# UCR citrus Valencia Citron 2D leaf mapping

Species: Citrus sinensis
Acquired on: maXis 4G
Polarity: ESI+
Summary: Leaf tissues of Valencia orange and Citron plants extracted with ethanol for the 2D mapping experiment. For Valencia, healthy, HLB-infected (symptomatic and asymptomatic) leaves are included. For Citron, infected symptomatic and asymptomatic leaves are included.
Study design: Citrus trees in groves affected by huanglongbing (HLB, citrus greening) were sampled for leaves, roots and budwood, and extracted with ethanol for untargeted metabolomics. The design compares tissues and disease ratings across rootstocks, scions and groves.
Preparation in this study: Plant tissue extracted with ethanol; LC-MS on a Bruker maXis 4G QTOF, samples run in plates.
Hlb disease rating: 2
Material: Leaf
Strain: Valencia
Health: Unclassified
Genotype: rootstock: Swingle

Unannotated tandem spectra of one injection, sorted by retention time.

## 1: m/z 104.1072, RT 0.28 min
strong (>30%): 104.1071
medium (5-30%): 87.0439
weak (<5%): 86.0605

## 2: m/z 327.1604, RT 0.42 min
strong (>30%): 271.0955 327.1576
medium (5-30%): 145.0364 163.0595 164.0359 192.9484 196.9976 203.0435 210.9471 224.9792 229.0479 237.0931 239.0701 241.0488 252.0847 255.0715 256.8788 272.0956 285.1141 285.2726 286.1188 297.1123
weak (<5%): 83.9374 86.0365 159.0819 183.0753 189.0556 198.0976 210.0602 211.0637 227.0766 241.0072 257.0774 271.1722 289.0224 297.1432

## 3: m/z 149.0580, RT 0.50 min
strong (>30%): 149.0601
medium (5-30%): 113.0626 119.0491 122.0198 129.0181 130.0314 132.0026 146.0278

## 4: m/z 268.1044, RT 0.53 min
strong (>30%): 136.0623 268.1031
medium (5-30%): 85.0291 105.0578 127.0420 133.0487 137.0675 145.0499 147.0631 163.0637
weak (<5%): 87.0573 91.0354 100.0455 123.0677 136.0354 137.0264 145.1072 155.9751 166.9914 197.0403 201.0381 216.9232 238.9776 249.0413 251.0688

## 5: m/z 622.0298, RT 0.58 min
strong (>30%): 622.0286
medium (5-30%): 245.9375 289.0852 289.9377 331.9539 353.1770 540.0012 558.0258 567.2680
weak (<5%): 138.0448 142.9353 185.0936 185.9537 189.9536 196.1250 203.9855 208.9290 211.0364 226.9098 227.9995 242.9267 247.9389 248.9193 254.9448 268.9211 268.9724 291.0146 312.9671 340.8815 353.0921 354.0874 379.8820 393.9606 396.9637 454.7929 478.9781

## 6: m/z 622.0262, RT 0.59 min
strong (>30%): 622.0268
medium (5-30%): 247.9415 266.9953 286.8871 347.9778 496.0002 539.9959
weak (<5%): 127.0311 137.0574 152.9802 186.0775 208.9586 226.9653 230.0740 235.9791 241.0173 246.9220 247.9215 247.9931 248.9190 260.0423 269.9323 288.9957 289.0827 291.9286 336.9460 353.0857 354.0753 354.9460 387.2747 393.9710 436.8820 476.0051 558.0349 559.0125 560.9534

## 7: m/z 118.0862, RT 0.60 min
strong (>30%): 118.0864
medium (5-30%): 116.9719 117.0558 117.9790
weak (<5%): 117.9384

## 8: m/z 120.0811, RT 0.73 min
strong (>30%): 120.0803
medium (5-30%): 96.9936

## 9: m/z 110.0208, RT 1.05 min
strong (>30%): 87.0058 96.0083
medium (5-30%): 90.8731 90.9885 99.0120

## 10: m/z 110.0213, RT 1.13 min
strong (>30%): 87.0033 96.0110 99.0133
medium (5-30%): 77.9989 81.1136 95.0130 96.1285 104.0115

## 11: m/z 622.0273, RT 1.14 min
strong (>30%): 622.0269
medium (5-30%): 483.1229 540.0045
weak (<5%): 87.0435 119.0777 174.0156 226.9752 243.9371 244.9264 245.9417 250.9113 252.9701 267.9333 269.9413 292.0947 331.9561 338.1168 338.9778 360.8478 365.1457 393.9745 397.1607 398.8768 435.9864 444.0136 458.9259 465.0172 477.0830 477.9736 490.7198 514.6213 565.9597 578.9714 580.0278 592.9437 618.9267

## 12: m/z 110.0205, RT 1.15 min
strong (>30%): 87.0040 96.0098 110.0202
medium (5-30%): 88.0051 95.0134 99.0151 100.0243 105.0115 106.0143

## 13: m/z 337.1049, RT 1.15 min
strong (>30%): 337.1058
weak (<5%): 105.0353 106.0416 111.9536 121.0978 127.0406 152.0712 156.0327 159.0235 173.0866 176.9661 177.1049 187.0250 193.0136 202.9778 214.9859 225.0418 236.9291 244.0952 259.0162 259.0948 266.9500 279.2439 289.0024 290.9688 319.0426 335.1826

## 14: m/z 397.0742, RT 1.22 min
strong (>30%): 397.0697
medium (5-30%): 97.0326 105.0293 109.0296 128.0426 139.0715 152.1065 197.0121 202.9579 216.1008 229.0400 229.0968 231.0886 233.0277 237.1312 244.0958 259.1009 310.8730 311.0728 325.9716 345.2396 353.0264 354.0969 388.0648 395.1316
weak (<5%): 240.0236 269.9475 289.0565 313.0483 351.0080 389.0414

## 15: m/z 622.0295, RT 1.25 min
strong (>30%): 622.0324
medium (5-30%): 142.0476 248.9843 287.9433 289.9395 290.9248 331.9514 358.2814 373.9568 413.9786 448.3589 455.9995 507.9392 540.0017 592.0957
weak (<5%): 115.0431 180.9803 210.9185 227.9270 229.9155 243.9418 246.9235 268.9833 290.0096 314.0369 316.0618 353.9543 360.0993 365.1328 416.9279 425.9801 465.8008 518.8631 520.0367 573.5189 603.0335

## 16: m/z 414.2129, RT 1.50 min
strong (>30%): 121.0642 136.0629 414.2105
medium (5-30%): 122.0704 145.0517 152.1069 177.0576 227.0957 325.0126 386.9945 396.2001 412.1076 412.1441
weak (<5%): 85.0276 136.0407 147.0426 166.0530 171.0722 171.9623 174.0796 180.1381 189.0526 205.0370 208.0944 212.9883 217.1596 235.9787 240.9805 245.0932 249.0585 259.0823 291.0089 291.1388 330.2207 379.4157 408.0973

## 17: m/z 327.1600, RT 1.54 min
strong (>30%): 327.1579
medium (5-30%): 135.1146 161.0578 167.0770 177.0540 189.0568 191.0685 203.0372 211.0356 236.0928 239.0717 241.0522 253.0972 255.0600 259.0957 271.0615 271.0920 272.1010 285.0996 297.1141
weak (<5%): 105.0362 136.0749 145.0280 209.1417 226.0656 234.0655 237.0783 248.1012 249.0846 254.0886 256.0723 262.0815 291.1038 299.0632 307.1107 311.1296

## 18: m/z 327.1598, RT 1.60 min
strong (>30%): 271.0955 297.1138 327.1622
medium (5-30%): 111.0134 126.0828 127.0419 141.0692 147.0412 155.9942 167.1063 177.0566 183.0812 186.0379 187.1166 188.0518 188.0898 191.1023 193.0607 195.0939 211.1301 214.0474 217.0179 224.0443 225.0953 227.0362 228.0608 232.0676 239.0614 241.0518 242.0534 253.0809 253.1182 273.0718 274.1705 285.1045 290.1107

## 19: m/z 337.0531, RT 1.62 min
strong (>30%): 337.0549
medium (5-30%): 105.0340 133.0671 173.1365 176.0661 193.9166 267.0188 317.1202 333.8732 335.1282
weak (<5%): 101.0236 118.9644 131.0364 137.0925 145.0264 161.0971 172.1301 176.0390 177.0485 177.0757 201.0389 204.0339 204.0523 211.0551 229.0527 271.0480 301.0536 305.0119 319.0371 320.0825 322.1211 324.0382

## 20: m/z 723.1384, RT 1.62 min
strong (>30%): 177.0532 409.0737
medium (5-30%): 178.0572 199.0376 233.0263 337.0499 337.1008 410.0802 411.0894
weak (<5%): 108.9629 145.0299 159.1199 160.0455 196.9976 211.0919 232.9794 234.0307 239.0237 248.9876 262.0321 287.1442 309.1639 319.0767 335.1306 338.0509 373.0752 373.1963 376.1096 393.2096 406.0601 410.0461 411.1387 449.0368 545.0447 597.1522 704.8900

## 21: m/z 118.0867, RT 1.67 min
strong (>30%): 118.0859
medium (5-30%): 76.9321

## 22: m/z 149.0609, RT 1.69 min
strong (>30%): 149.0598
medium (5-30%): 105.0352 108.0816 108.9147 122.0170 125.0403 130.0115

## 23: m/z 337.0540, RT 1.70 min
strong (>30%): 337.0513
medium (5-30%): 97.0235 162.2037 196.0646 211.0387 335.1196
weak (<5%): 123.0761 146.9985 165.0550 169.0258 185.0613 195.0208 195.0621 199.9746 215.0151 217.0875 222.0486 223.9762 232.8437 252.9973 275.0017 277.0379 293.0770 319.0358 333.1446

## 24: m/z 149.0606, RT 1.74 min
strong (>30%): 149.0601
medium (5-30%): 89.0257 107.0447 121.9652 130.0884
weak (<5%): 80.9317 105.0674 132.0031

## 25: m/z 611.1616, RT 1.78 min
strong (>30%): 177.0564 311.0544 341.0636 353.0658 371.0791 473.1124 593.1551 611.1586
medium (5-30%): 177.0182 310.0460 312.0571 312.1299 323.0608 337.0795 342.0692 365.0715 366.0703 381.0905 383.0870 391.0840 395.0810 396.0742 407.0653 420.0782 423.0931 425.0863 433.0943 437.0790 443.0896 479.1009 491.1204 497.1146 515.1291 575.1514 577.1500 594.1638

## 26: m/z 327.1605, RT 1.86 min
strong (>30%): 239.0706 327.1624
medium (5-30%): 84.0782 105.0358 118.0712 145.1008 147.0840 156.0938 164.0684 169.9647 177.0531 184.0859 187.0775 189.0637 195.0607 203.0663 208.0281 212.0821 224.0515 226.0581 229.0890 229.1578 240.0810 241.0497 242.0462 248.1973 253.0889 255.0030 259.0864 271.0956 281.0879 285.1089 291.0818 297.1140 299.1251 325.1755

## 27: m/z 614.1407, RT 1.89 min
strong (>30%): 355.0885 497.1084 527.1180 581.1364 599.1404 614.1481
medium (5-30%): 121.1025 135.1216 147.0874 166.0890 177.0509 205.1199 238.9133 240.1735 247.0512 283.0685 323.0907 325.0720 328.7905 337.0773 360.2334 395.2516 407.0822 429.0094 440.1346 457.0778 460.0612 465.0691 510.1280 581.0980 595.1738 600.1450 605.6433 611.2075 611.2875 612.3502

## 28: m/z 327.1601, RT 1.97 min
strong (>30%): 297.1160 327.1622
medium (5-30%): 83.0583 95.0869 103.0409 105.0715 109.1088 138.1206 151.9926 167.0792 178.0673 183.0901 190.0748 207.0623 211.0810 212.9656 215.0387 215.0683 217.0525 233.9635 238.0638 239.0707 241.0508 244.0725 250.1250 255.0659 256.0467 259.0862 271.0957 272.0407 272.1024 285.1136 299.0539 300.0343 301.0969 322.3283

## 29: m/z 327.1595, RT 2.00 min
strong (>30%): 271.0951 327.1574
medium (5-30%): 118.0393 129.0623 148.1100 157.0590 169.0678 171.0786 175.0403 195.0907 197.0125 200.0872 209.8721 220.9912 227.0686 229.0482 231.0568 234.1231 237.0134 239.0426 239.0727 243.1034 253.0884 253.1876 254.0791 255.0624 255.1000 259.0802 265.1213 266.9188 285.1059 285.1226 291.1979 297.1063 298.1161 325.0411

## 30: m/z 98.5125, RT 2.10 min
strong (>30%): 86.0082 86.9739 87.0049 87.0529 88.9488 96.0121

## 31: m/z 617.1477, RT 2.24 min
strong (>30%): 617.1463
medium (5-30%): 235.8321 337.1008 387.0380 419.0778 433.1074 437.0839 455.1006 497.1091 599.1262 615.1670
weak (<5%): 155.0241 163.0503 207.1445 261.2158 282.0080 337.0711 359.0393 364.0574 367.0732 369.0338 393.0666 415.0970 432.9391 438.0988 440.1925 456.1047 498.1052 527.1082 531.0847 539.4951 595.1763 600.2570 614.1283 614.3251 614.6498

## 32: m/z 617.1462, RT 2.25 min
strong (>30%): 455.1000 617.1437
medium (5-30%): 155.1048 165.9636 171.1090 177.0562 178.0577 240.1155 243.9438 245.9404 247.0504 263.0729 270.0412 271.0590 283.0643 301.0898 324.1281 331.9769 343.1011 346.7139 357.0693 359.0682 371.0618 371.9697 437.0877 441.1253 461.2050 497.1027 517.9956 534.1226 547.0493 549.5754 557.3855 567.1407 586.0808 595.1708

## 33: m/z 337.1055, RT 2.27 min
strong (>30%): 337.1045
medium (5-30%): 85.0309 149.0561 150.0537 151.0409 183.1352 195.0104 227.1385 245.1627 294.0422 311.1965 335.0936
weak (<5%): 145.9908 160.0847 195.0983 263.1068 271.1138 290.8930 295.0584 317.1561 322.0887

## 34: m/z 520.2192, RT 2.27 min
strong (>30%): 175.0407 207.0657 520.2180
medium (5-30%): 121.0661 127.0373 147.0444 152.1068 160.0442 208.0688 219.1049 291.1219 302.0136 351.1059 503.2609 505.2303
weak (<5%): 115.0360 179.0197 187.0868 209.0440 209.0788 217.9984 221.1541 224.0703 247.0988 309.1075 336.1238 339.2700 352.1131 353.1242 358.1086 365.1133 371.7401 381.1092 413.1438 498.4862 507.4992

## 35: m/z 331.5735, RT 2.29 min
strong (>30%): 149.0596 253.0279 319.0484
medium (5-30%): 105.0368 115.0427 124.0754 147.9825 150.0622 162.9689 195.0449 207.0694 213.0235 235.9997 237.0196 256.0482 268.9957 271.9762 272.2960 282.0369 283.0476 295.0559 297.0793 310.9771 311.0476 311.0881 313.0671 317.8982 318.9860 325.0728 326.0540 329.1589
weak (<5%): 200.0228

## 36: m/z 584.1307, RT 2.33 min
strong (>30%): 313.0695 416.1024 433.1189 455.0996 584.1292
medium (5-30%): 77.8732 113.0438 137.0583 159.1234 173.0992 174.9680 183.0456 249.1532 283.0636 283.1060 299.0568 300.0612 307.1132 317.0879 327.0940 329.0609 337.1082 351.0792 353.0994 370.0031 389.0424 398.1036 405.0450 435.1086 455.0636 456.0942 459.0627 481.0739 518.1304 519.1184 581.1693

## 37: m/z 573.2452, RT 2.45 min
strong (>30%): 573.2412
medium (5-30%): 109.0993 121.0650 134.0635 175.0368 178.0557 188.0943 207.0709 208.0698 211.0135 219.0630 219.1411 257.0818 265.1145 281.0444 311.1066 314.0748 319.0126 324.1149 343.0927 349.1447 352.0994 353.0675 357.1389 393.1866 400.1545 410.1054 422.1024 437.0927 455.1931 497.1535 498.3133 514.1332 527.2213 544.2126 571.2344

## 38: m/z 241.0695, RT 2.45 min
strong (>30%): 241.0713
medium (5-30%): 152.1156 159.0664 175.0412 176.0419 177.9589 181.0466 190.0611 223.1897
weak (<5%): 131.0460 143.9301 160.0711 177.0051 189.0481 191.8612

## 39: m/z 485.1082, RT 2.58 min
strong (>30%): 485.1075
medium (5-30%): 81.0345 98.9739 105.0091 119.0308 127.0402 137.0826 145.0283 149.0729 167.0783 171.1406 175.1474 179.0275 181.0531 207.0649 217.1565 222.1174 224.0004 229.0956 231.0630 267.1570 271.1131 285.1676 286.1817 287.1742 293.8878 303.1532 322.0588 343.0876 385.0654 403.6628 417.0546 425.6982 426.0751 469.1764 483.2021

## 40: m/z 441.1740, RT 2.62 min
strong (>30%): 397.1805 441.1723
medium (5-30%): 245.0604 423.1618
weak (<5%): 84.0827 117.9407 126.9999 130.0668 149.1320 162.0620 176.0562 188.9996 191.0282 193.1233 206.0215 213.1140 215.0178 219.0681 231.0491 258.1140 259.0375 259.1145 261.8078 277.0624 287.0301 301.0713 310.0992 325.0536 338.1667 339.1414 353.1277 355.1772 395.1141 398.1819 424.1827 439.1624
